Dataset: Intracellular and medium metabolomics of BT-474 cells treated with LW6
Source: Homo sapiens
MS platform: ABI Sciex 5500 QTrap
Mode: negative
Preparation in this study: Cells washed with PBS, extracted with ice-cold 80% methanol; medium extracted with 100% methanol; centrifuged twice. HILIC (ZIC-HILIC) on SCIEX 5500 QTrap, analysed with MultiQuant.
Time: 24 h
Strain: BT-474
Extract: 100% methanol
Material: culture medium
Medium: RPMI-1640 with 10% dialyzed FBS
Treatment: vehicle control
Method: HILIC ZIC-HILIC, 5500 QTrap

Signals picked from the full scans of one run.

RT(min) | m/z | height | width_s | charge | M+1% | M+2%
0.70 | 93.035 | 4.0e2 | 29 | - | - | -
0.79 | 253.217 | 1.2e3 | 5 | - | - | -
0.81 | 227.202 | 2.0e3 | 11 | - | - | -
0.96 | 253.217 | 1.0e3 | 5 | - | - | -
1.24 | 78.960 | 2.4e2 | 9 | - | - | -
1.34 | 255.230 | 1.4e5 | 15 | - | - | -
1.36 | 269.249 | 1.1e4 | 14 | - | - | -
1.38 | 227.202 | 1.8e4 | 10 | - | - | -
1.41 | 253.217 | 1.5e4 | 17 | - | - | -
1.43 | 78.960 | 4.0e2 | 5 | - | - | -
1.48 | 143.108 | 2.8e5 | 8 | - | - | -
1.74 | 93.035 | 8.8e5 | 7 | - | - | -
1.74 | 195.045 | 5.1e5 | 7 | - | - | -
2.10 | 78.960 | 4.8e2 | 6 | - | - | -
2.16 | 78.960 | 1.6e2 | 26 | - | - | -
2.67 | 88.052 | 1.2e5 | 10 | - | - | -
3.21 | 71.014 | 3.5e5 | 14 | - | - | -
3.23 | 87.009 | 2.4e5 | 11 | - | - | -
3.28 | 73.030 | 8.1e4 | 20 | - | - | -
3.82 | 44.998 | 1.1e6 | 121 | - | - | -
3.82 | 147.045 | 3.5e5 | 11 | - | - | -
3.95 | 78.960 | 3.1e2 | 11 | - | - | -
4.03 | 87.009 | 9.9e2 | 12 | - | - | -
4.07 | 78.960 | 3.1e2 | 10 | - | - | -
4.37 | 78.960 | 3.0e2 | 6 | - | - | -
4.64 | 78.960 | 4.9e2 | 3 | - | - | -
4.83 | 78.960 | 3.1e2 | 13 | - | - | -
4.92 | 78.960 | 3.9e2 | 15 | - | - | -
4.93 | 88.040 | 1.3e4 | 92 | - | - | -
4.93 | 78.960 | 5.5e2 | 4 | - | - | -
5.00 | 408.011 | 1.8e2 | 7 | - | - | -
5.15 | 120.012 | 2.4e4 | 20 | - | - | -
5.20 | 78.960 | 2.3e2 | 14 | - | - | -
5.52 | 78.960 | 2.6e2 | 6 | - | - | -
5.61 | 120.012 | 4.7e4 | 6 | - | - | -
5.73 | 79.957 | 1.0e3 | 8 | - | - | -
5.73 | 78.960 | 6.1e2 | 3 | - | - | -
5.84 | 272.900 | 2.6e2 | 10 | - | - | -
5.86 | 408.011 | 3.5e2 | 9 | - | - | -
5.87 | 78.960 | 1.5e3 | 7 | - | - | -
5.89 | 102.056 | 4.2e3 | 10 | - | - | -
5.93 | 120.012 | 9.0e4 | 5 | - | - | -
5.93 | 78.960 | 3.9e2 | 10 | - | - | -
5.97 | 78.960 | 6.1e2 | 7 | - | - | -
6.15 | 120.012 | 2.5e4 | 20 | - | - | -
6.25 | 87.009 | 5.5e3 | 21 | - | - | -
6.27 | 78.960 | 7.0e2 | 5 | - | - | -
6.37 | 102.056 | 4.2e6 | 11 | - | - | -
6.39 | 128.035 | 1.3e6 | 10 | - | - | -
6.45 | 79.957 | 1.3e5 | 6 | - | - | -
6.59 | 88.040 | 1.9e6 | 9 | - | - | -
6.63 | 88.040 | 1.8e6 | 9 | - | - | -
6.63 | 115.004 | 4.8e5 | 8 | - | - | -
6.67 | 115.004 | 3.3e5 | 4 | - | - | -
6.74 | 115.004 | 1.9e5 | 7 | - | - | -
6.74 | 71.014 | 2.4e4 | 5 | - | - | -
6.80 | 115.004 | 7.3e4 | 5 | - | - | -
6.89 | 73.033 | 4.3e4 | 13 | - | - | -
6.89 | 99.009 | 6.5e3 | 11 | - | - | -
7.24 | 120.012 | 1.5e6 | 12 | - | - | -
7.24 | 74.007 | 4.7e5 | 11 | - | - | -
7.28 | 115.004 | 1.7e4 | 5 | - | - | -
7.35 | 78.960 | 9.6e2 | 11 | - | - | -
7.45 | 71.014 | 1.9e4 | 11 | - | - | -
7.47 | 115.004 | 1.8e5 | 13 | - | - | -
7.47 | 71.014 | 5.4e4 | 13 | - | - | -
8.58 | 111.009 | 7.5e4 | 12 | - | - | -
8.58 | 173.009 | 6.1e3 | 34 | - | - | -
12.88 | 156.078 | 1.5e5 | 20 | - | - | -
12.91 | 131.083 | 2.3e6 | 20 | - | - | -
